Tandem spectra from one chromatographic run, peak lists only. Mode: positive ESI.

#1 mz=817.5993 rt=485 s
146.099 1
169.102 1
180.981 1
213.093 1
223.096 1
237.113 1
243.176 1
313.275 2
419.248 1
421.055 1
432.277 1
482.178 1
495.328 1
565.254 1
603.471 1
749.466 1
751.454 1
782.278 1
783.214 1
785.108 1
785.231 1
813.469 1
815.142 2
815.209 1
815.511 1
817.599 100

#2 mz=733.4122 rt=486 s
95.085 4
144.065 8
149.136 7
196.084 4
236.099 5
237.099 5
238.095 7
257.263 4
267.117 4
278.125 6
295.133 10
296.150 5
297.132 11
350.135 6
367.246 7
389.104 6
391.128 6
411.331 6
426.117 4
476.166 8
527.268 4
549.412 6
550.411 6
613.472 5
673.348 4
699.297 5
729.107 5
729.173 6
730.159 7
730.217 10
731.161 9
731.239 5
731.414 5
731.475 5
731.888 5
733.412 100

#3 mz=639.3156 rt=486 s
158.099 6
169.110 6
179.122 5
180.155 5
269.131 5
298.187 5
313.229 5
313.264 5
338.245 7
344.176 5
364.257 5
421.251 5
465.228 9
466.244 5
479.236 9
493.268 8
507.092 5
507.274 7
516.778 5
533.251 6
551.267 7
552.266 18
553.280 8
565.276 15
566.290 12
567.282 19
568.310 6
579.295 8
580.294 11
611.206 5
618.450 6
625.474 6
637.264 8
637.400 6
637.488 5
639.315 100

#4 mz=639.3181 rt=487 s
157.100 5
199.013 4
229.221 4
268.218 5
292.274 4
295.197 4
300.232 5
301.233 4
313.269 6
332.265 6
419.855 4
440.196 4
447.224 5
451.207 4
465.229 4
479.241 9
480.250 5
493.261 9
494.265 14
533.259 5
550.248 5
551.261 12
552.266 12
553.279 5
561.253 6
562.250 6
565.279 19
566.285 36
567.292 18
579.295 9
580.310 10
582.290 4
593.269 6
607.188 5
637.272 6
639.316 100

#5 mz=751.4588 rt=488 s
137.091 14
155.090 12
200.053 10
302.162 9
313.273 12
333.203 17
351.261 10
421.187 10
441.245 23
442.257 12
443.107 13
468.384 10
551.271 11
565.602 10
615.440 11
631.291 10
641.251 12
675.199 10
675.482 9
675.516 10
715.205 10
719.233 17
733.534 10
736.380 16
748.193 12
749.123 29
749.187 16
749.255 12
749.461 11
751.460 100

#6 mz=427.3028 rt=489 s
113.021 7
132.028 6
135.115 4
137.049 6
145.008 5
145.097 4
146.067 4
163.054 5
163.148 5
226.029 4
227.035 5
229.085 4
271.186 5
283.692 4
285.146 5
292.121 5
296.330 4
301.101 5
307.238 4
313.267 4
315.120 5
322.186 4
339.132 5
343.895 5
346.195 5
348.157 4
351.309 5
352.194 5
371.247 4
389.049 4
409.295 4
409.347 4
415.750 4
424.277 5
425.703 4
427.304 100

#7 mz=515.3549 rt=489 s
91.902 4
144.084 4
156.100 4
163.026 4
166.064 4
189.132 3
208.197 3
241.246 3
246.071 3
249.079 4
271.176 4
277.097 3
323.084 4
326.104 3
337.251 3
364.730 4
372.052 4
385.196 4
386.650 3
396.191 4
402.694 3
430.199 4
432.095 3
443.342 3
446.188 4
458.134 3
463.243 4
466.096 4
472.187 3
475.289 3
490.129 4
497.320 4
512.349 3
512.416 4
513.342 8
515.353 100

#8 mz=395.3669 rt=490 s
96.089 9
99.121 8
119.086 11
122.107 9
131.085 19
133.099 11
145.103 13
147.121 15
157.095 8
159.116 25
163.147 8
164.149 7
173.130 7
177.166 7
181.125 7
185.139 7
189.946 8
193.186 7
199.145 10
211.153 7
213.162 12
237.189 8
247.239 14
255.209 12
300.176 8
301.288 7
302.303 7
311.144 8
337.112 7
347.281 7
367.742 9
375.195 7
381.750 8
393.212 18
393.288 7
395.367 100

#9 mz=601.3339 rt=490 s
110.974 5
133.063 5
133.084 4
142.939 6
202.097 4
222.099 5
233.176 5
235.210 5
247.206 5
269.213 4
273.179 5
309.289 6
311.227 6
349.327 5
368.246 5
372.141 5
396.135 5
413.129 5
418.209 5
423.343 19
424.359 10
481.387 79
482.388 30
527.251 8
529.249 7
530.256 5
542.128 4
567.226 5
574.111 5
581.416 5
583.375 5
598.279 6
599.196 12
599.248 7
599.406 5
601.335 100

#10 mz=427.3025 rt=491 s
94.013 6
107.022 10
121.064 5
133.100 5
139.029 6
156.140 6
161.126 6
197.143 6
205.055 5
223.067 6
237.021 5
245.048 5
254.141 6
254.201 6
273.258 6
294.097 6
295.194 5
311.168 6
318.176 6
326.120 6
334.170 7
339.987 5
350.198 6
356.209 7
358.026 5
364.684 5
370.319 5
377.125 5
389.717 7
393.328 6
416.753 6
417.716 8
424.726 5
425.329 11
425.694 8
427.301 100

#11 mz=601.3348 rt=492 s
135.117 3
174.060 3
177.130 3
183.140 3
201.164 3
211.043 3
281.130 4
290.250 3
307.231 3
333.193 4
423.344 15
424.346 6
436.957 3
481.384 39
482.391 17
483.390 6
488.307 3
498.279 3
504.281 3
527.255 4
528.276 3
529.244 8
530.264 3
531.245 6
533.014 3
548.807 3
562.091 3
563.479 3
570.726 3
574.221 3
598.372 3
599.205 3
599.308 4
599.408 7
599.507 3
601.335 100

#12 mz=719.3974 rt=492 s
93.070 3
101.016 4
116.101 4
132.956 3
138.097 3
173.106 3
195.138 4
233.176 3
253.104 4
271.113 3
285.245 5
316.148 3
324.114 4
399.243 3
409.051 4
419.235 3
430.128 3
499.401 3
535.395 6
536.399 4
555.448 3
639.508 3
647.272 3
681.172 4
683.161 6
715.260 4
717.138 8
717.223 3
717.429 3
719.396 100

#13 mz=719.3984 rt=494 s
108.966 3
136.081 3
142.945 3
192.096 3
217.109 3
251.164 3
286.283 3
290.121 3
334.144 3
364.228 3
375.113 3
377.115 4
405.322 5
415.730 3
416.156 5
535.396 7
537.423 4
561.460 4
599.454 3
620.342 3
632.448 5
639.452 3
681.183 6
683.188 5
684.773 3
685.163 4
693.367 3
693.834 3
715.132 3
716.216 3
716.437 5
716.489 5
717.145 7
717.377 3
717.422 3
719.399 100

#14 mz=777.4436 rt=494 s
177.013 7
178.063 12
179.042 7
230.029 8
239.103 7
243.176 7
257.207 7
257.234 8
285.242 20
289.179 7
292.203 7
313.270 9
316.159 7
333.215 10
334.202 7
335.217 10
345.921 7
364.220 7
376.075 7
394.350 7
467.368 9
469.276 49
474.313 7
489.195 7
511.313 7
551.285 19
553.297 8
729.467 7
741.476 7
773.519 8
774.390 6
775.113 10
775.229 13
775.283 12
775.461 9
777.439 100

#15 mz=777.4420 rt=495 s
97.075 10
111.054 7
178.058 9
285.245 12
286.250 12
333.200 7
441.243 8
453.393 6
469.274 29
470.277 7
544.215 6
553.288 7
559.434 8
561.446 9
562.454 14
601.457 9
657.505 7
676.505 10
714.466 7
726.289 7
746.900 7
761.472 7
773.243 11
774.230 8
774.430 7
774.569 7
775.099 14
775.178 11
775.229 8
775.338 10
777.440 100

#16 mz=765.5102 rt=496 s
123.083 5
133.100 7
141.064 5
237.186 5
239.237 5
257.182 6
275.202 14
311.257 13
312.262 5
367.231 5
417.155 5
432.960 5
441.667 5
451.314 6
482.160 5
491.390 5
516.665 5
585.451 17
586.448 7
603.458 21
604.461 13
623.280 6
644.477 7
731.181 5
748.399 6
761.239 10
763.114 9
763.134 6
763.215 12
763.425 100
763.508 53
765.506 29

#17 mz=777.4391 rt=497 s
95.091 6
135.080 12
149.150 7
227.131 6
239.029 7
257.213 8
277.220 6
285.240 13
333.214 8
397.225 6
441.248 8
441.316 6
465.306 7
469.278 16
481.413 7
508.725 6
551.273 8
553.293 11
559.221 7
578.463 7
592.259 6
594.453 9
598.436 8
599.431 7
657.508 9
774.142 9
774.397 7
775.114 13
775.177 9
775.342 9
777.442 100

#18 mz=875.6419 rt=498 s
180.029 7
183.134 6
212.077 6
230.149 7
313.268 8
315.192 8
348.108 6
356.194 8
427.190 6
441.077 7
579.220 7
582.347 11
627.452 13
628.457 9
630.486 8
714.515 6
736.482 6
807.531 7
808.459 6
827.482 7
837.200 8
840.219 8
842.234 7
853.454 8
854.482 7
871.236 10
871.509 14
872.217 9
872.423 6
872.559 8
873.149 8
873.247 9
873.475 8
873.516 8
873.592 11
875.640 100

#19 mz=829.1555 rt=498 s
139.030 11
195.131 8
223.180 8
231.201 8
239.235 12
247.168 11
257.189 10
275.201 35
276.200 10
313.272 17
349.238 10
367.253 9
483.223 10
587.474 15
604.310 9
605.483 13
672.527 11
711.385 8
745.878 9
779.448 10
781.409 9
792.177 11
811.378 8
815.469 8
825.123 39
825.171 12
825.520 31
825.972 11
826.132 19
826.167 20
826.479 34
826.531 32
827.155 81
827.266 15
827.504 25
829.150 100

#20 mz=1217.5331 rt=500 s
591.261 11
592.264 5
607.291 4
609.269 100
610.272 45
611.279 8
623.290 7
624.287 6

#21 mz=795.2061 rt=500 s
161.128 7
271.008 10
306.115 7
315.165 8
347.186 10
391.139 9
441.243 8
449.119 10
490.142 7
491.146 12
618.448 7
667.339 7
721.206 9
721.269 7
722.274 8
723.249 9
755.217 8
756.198 7
756.238 9
757.222 25
759.236 27
760.229 9
761.235 20
763.230 7
763.279 7
764.170 10
791.174 29
791.446 9
792.184 34
792.419 8
793.074 8
793.187 63
793.383 10
793.469 22
793.554 8
795.205 100

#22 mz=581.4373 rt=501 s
133.101 2
137.100 4
137.138 3
163.115 2
165.092 2
189.130 2
211.023 2
217.056 2
277.213 3
281.247 2
285.241 9
286.101 2
293.208 2
300.169 2
300.235 2
311.222 6
323.140 2
349.725 2
351.252 4
477.400 2
491.395 2
499.397 12
500.397 7
512.236 2
541.280 2
556.208 2
561.383 3
561.460 5
562.451 2
563.434 6
564.467 3
577.865 2
579.291 2
579.357 8
579.410 3
581.438 100

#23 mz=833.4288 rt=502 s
137.100 9
191.143 7
207.055 6
207.133 5
259.066 5
269.099 5
275.204 5
276.127 5
276.206 5
286.310 5
313.273 11
344.342 5
349.240 6
427.104 6
587.468 11
605.475 6
759.477 10
760.201 5
761.477 7
793.175 12
794.175 17
795.173 12
795.240 8
796.186 9
797.164 12
797.470 6
798.189 9
829.150 22
830.154 26
830.478 11
831.152 62
831.429 81
831.530 22
833.426 100

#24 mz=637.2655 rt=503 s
161.136 19
163.148 10
184.097 11
190.050 14
230.053 10
245.185 10
252.203 10
264.085 11
296.236 25
328.259 13
331.298 11
335.149 10
337.273 10
415.215 10
471.725 13
477.223 30
489.680 12
491.208 51
492.207 25
492.240 12
536.241 50
537.241 21
538.262 15
547.266 14
569.384 13
571.385 13
595.274 16
610.738 12
611.259 11
617.304 12
627.264 15
630.446 10
634.317 13
635.169 17
635.266 17
637.264 100

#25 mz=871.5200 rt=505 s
313.288 7
315.191 8
465.689 8
497.309 22
498.314 9
499.302 8
535.287 11
536.264 9
555.313 9
566.214 8
610.710 8
627.468 14
645.473 11
655.189 8
657.201 12
690.183 10
727.166 8
791.524 100
791.631 9
792.534 57
793.534 10
794.521 8
807.456 8
808.525 10
823.471 8
833.209 9
837.198 13
840.359 9
853.486 9
868.311 11
868.472 9
868.494 12
869.153 13
869.239 20
869.509 11
871.522 93

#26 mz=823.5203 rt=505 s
313.275 14
314.287 10
324.102 9
385.235 9
389.131 13
497.312 40
664.485 11
681.416 11
695.447 11
699.369 12
699.440 10
710.436 10
739.410 9
751.165 9
753.470 10
777.479 11
778.486 11
787.145 23
787.233 10
788.148 10
789.176 27
790.158 14
791.175 54
792.193 16
819.487 12
819.574 9
820.219 13
820.448 11
820.498 15
821.100 14
821.116 16
821.179 10
821.546 73
823.520 100

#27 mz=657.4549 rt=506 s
105.071 8
133.091 9
134.037 7
144.082 7
145.104 9
165.101 7
177.008 7
201.085 7
239.008 9
241.145 9
280.147 8
281.181 7
304.226 7
309.223 7
314.283 7
322.252 10
323.273 7
345.207 7
348.302 7
356.288 7
373.163 7
381.191 7
430.517 7
486.221 7
493.393 9
533.351 7
543.292 7
567.640 7
637.257 8
653.336 11
654.272 8
654.343 11
655.280 24
655.352 13
655.484 13
657.454 100

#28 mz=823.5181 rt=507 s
163.090 19
301.084 12
315.109 15
328.108 11
351.210 15
485.119 18
497.310 18
501.336 10
681.408 17
695.425 15
699.373 13
701.816 11
749.236 12
777.462 15
785.141 21
785.259 11
785.576 11
787.157 31
787.241 15
788.160 11
789.169 30
790.178 10
791.173 47
793.181 25
799.484 10
819.195 17
819.492 13
820.386 12
820.480 12
821.020 11
821.118 25
821.182 18
821.340 11
821.490 49
821.537 39
823.522 100

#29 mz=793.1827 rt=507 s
173.019 11
199.112 11
248.045 11
287.939 12
325.111 11
331.186 16
350.143 12
436.367 13
451.124 11
469.278 17
485.112 21
487.353 16
516.163 12
615.228 12
647.501 15
719.220 18
721.239 12
725.233 16
754.218 11
755.208 23
756.199 28
757.198 25
758.200 31
759.211 24
760.219 16
775.320 12
789.165 32
790.172 39
790.434 12
790.481 11
790.518 14
791.176 100
791.357 19
791.446 18
791.491 19
793.184 93

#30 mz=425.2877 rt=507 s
107.088 9
112.124 7
131.898 6
149.026 10
156.031 6
162.087 6
171.106 7
173.093 6
187.110 6
189.163 7
193.155 6
196.079 6
197.033 5
211.061 6
223.058 6
235.110 8
239.134 7
265.241 6
281.171 6
283.133 6
288.924 6
305.131 5
314.149 9
317.211 7
319.125 6
323.717 7
334.119 9
359.168 6
368.189 6
368.266 8
369.114 10
378.220 7
389.214 7
390.220 9
423.308 7
425.289 100

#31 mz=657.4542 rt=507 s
105.073 9
111.039 7
163.062 7
186.012 7
204.102 8
254.103 7
310.155 7
313.273 10
315.123 7
324.179 8
339.224 7
346.269 8
352.698 8
353.839 8
371.090 8
442.170 7
477.231 7
494.197 7
494.264 12
495.267 7
496.432 9
512.255 8
522.222 8
534.266 12
553.242 9
567.288 11
568.269 11
578.263 8
609.279 8
653.327 9
654.335 43
654.575 7
655.273 37
655.323 33
655.449 12
657.453 100

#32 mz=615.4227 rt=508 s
71.013 1
148.109 1
200.129 1
263.186 1
268.204 2
275.126 1
303.208 1
306.276 1
314.163 1
355.203 1
369.206 1
369.278 1
379.188 1
395.699 1
396.282 1
453.363 1
522.053 1
532.404 1
542.744 1
545.749 1
569.181 1
597.458 1
612.291 1
612.421 2
613.033 1
613.255 2
613.340 2
613.427 15
615.422 100

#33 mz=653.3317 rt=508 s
307.071 7
313.279 9
333.170 7
347.247 9
366.321 6
374.178 6
402.227 6
421.230 10
430.739 7
449.190 7
458.705 7
479.229 11
493.260 18
494.269 9
507.271 15
533.263 7
535.225 8
535.253 7
537.252 10
550.266 7
551.265 8
565.278 12
566.285 30
567.283 10
568.272 9
579.295 49
580.293 13
581.312 9
582.319 8
607.294 8
625.297 8
637.145 7
650.296 15
651.399 9
651.464 13
653.335 100

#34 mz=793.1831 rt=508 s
143.088 7
180.088 8
191.059 8
285.242 9
348.164 8
393.142 7
448.139 7
469.280 17
485.096 15
718.215 9
718.505 8
719.224 9
721.233 8
723.204 9
753.140 9
753.200 10
755.207 21
756.155 9
757.206 25
759.200 16
760.200 8
761.234 7
761.497 9
776.494 8
777.487 7
789.176 26
790.160 20
790.381 9
790.495 7
791.178 87
791.513 13
793.182 100

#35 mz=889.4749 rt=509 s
175.104 6
199.058 5
226.951 6
238.033 7
240.230 5
285.239 13
303.233 6
341.221 5
347.210 6
351.162 6
367.136 5
395.359 5
407.099 6
425.321 5
470.766 6
535.172 5
572.082 5
691.545 5
752.289 6
791.533 11
797.217 5
815.471 5
817.529 6
819.487 6
853.490 7
885.190 8
885.497 5
886.156 6
886.219 5
886.369 6
886.494 12
887.186 10
887.234 7
887.291 11
887.515 19
889.470 100

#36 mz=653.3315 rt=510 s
159.116 6
161.095 7
171.103 8
187.112 7
237.152 7
240.064 8
267.156 7
284.152 7
284.229 6
300.083 6
310.216 7
339.227 6
341.147 7
348.292 10
381.183 6
390.821 7
421.235 7
493.264 10
494.247 9
501.252 6
505.213 7
507.188 6
551.263 9
557.241 8
566.290 25
567.288 13
579.295 25
580.295 8
581.280 6
614.299 7
615.360 7
649.441 7
650.275 8
651.235 9
651.393 11
653.329 100

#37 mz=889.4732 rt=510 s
158.106 5
194.993 5
198.141 5
199.092 6
209.894 7
211.179 6
243.965 5
287.243 6
293.180 6
329.081 5
333.123 7
371.162 6
405.122 6
435.270 6
447.289 5
480.191 5
518.362 6
538.261 6
539.328 8
547.237 5
562.418 6
616.457 6
725.516 5
736.482 5
791.507 10
817.370 5
817.519 13
818.524 7
851.123 6
853.504 6
885.575 5
886.551 6
887.169 14
887.245 8
887.520 22
889.472 100

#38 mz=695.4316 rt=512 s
133.100 11
148.085 7
153.118 8
161.130 7
165.047 7
199.111 7
211.211 7
214.796 7
221.114 10
257.212 9
269.144 8
276.147 7
278.175 7
284.098 7
301.139 8
311.295 8
313.271 21
329.139 8
356.882 7
385.227 8
397.177 7
414.294 8
466.281 7
497.305 16
533.421 21
614.436 7
659.283 25
659.384 7
677.885 9
691.937 7
692.447 11
692.491 8
692.943 7
693.192 12
693.335 11
695.433 100

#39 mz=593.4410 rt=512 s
147.114 6
182.075 6
248.232 8
250.215 7
253.212 5
285.243 9
286.248 8
293.214 6
296.237 6
319.050 5
323.252 7
365.229 9
413.266 6
431.165 8
445.208 7
447.220 6
459.225 6
460.225 13
473.225 9
474.229 6
487.248 9
489.224 7
505.223 7
506.224 9
531.242 12
532.233 17
533.254 44
534.255 21
535.253 7
560.460 7
565.286 7
575.443 6
576.496 7
587.006 6
591.258 100
591.462 6

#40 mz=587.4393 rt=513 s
93.068 8
103.077 8
142.156 8
183.121 8
183.140 8
189.127 8
246.218 13
259.205 15
266.708 9
269.138 8
278.099 8
279.278 9
302.090 8
333.174 9
397.217 8
420.241 8
450.803 7
473.241 8
487.247 20
489.223 8
531.236 8
531.531 8
533.237 8
533.269 13
548.466 8
552.258 12
554.259 11
556.372 8
567.440 9
569.457 8
570.450 10
572.586 8
584.722 8
585.405 10
585.455 19
587.431 100

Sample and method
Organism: Cyanobacteria
Instrument: maXis
Preparation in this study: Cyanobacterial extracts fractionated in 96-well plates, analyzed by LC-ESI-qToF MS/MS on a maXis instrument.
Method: LC-ESI-qToF MS/MS, maXis
Study: Cyanobacteria
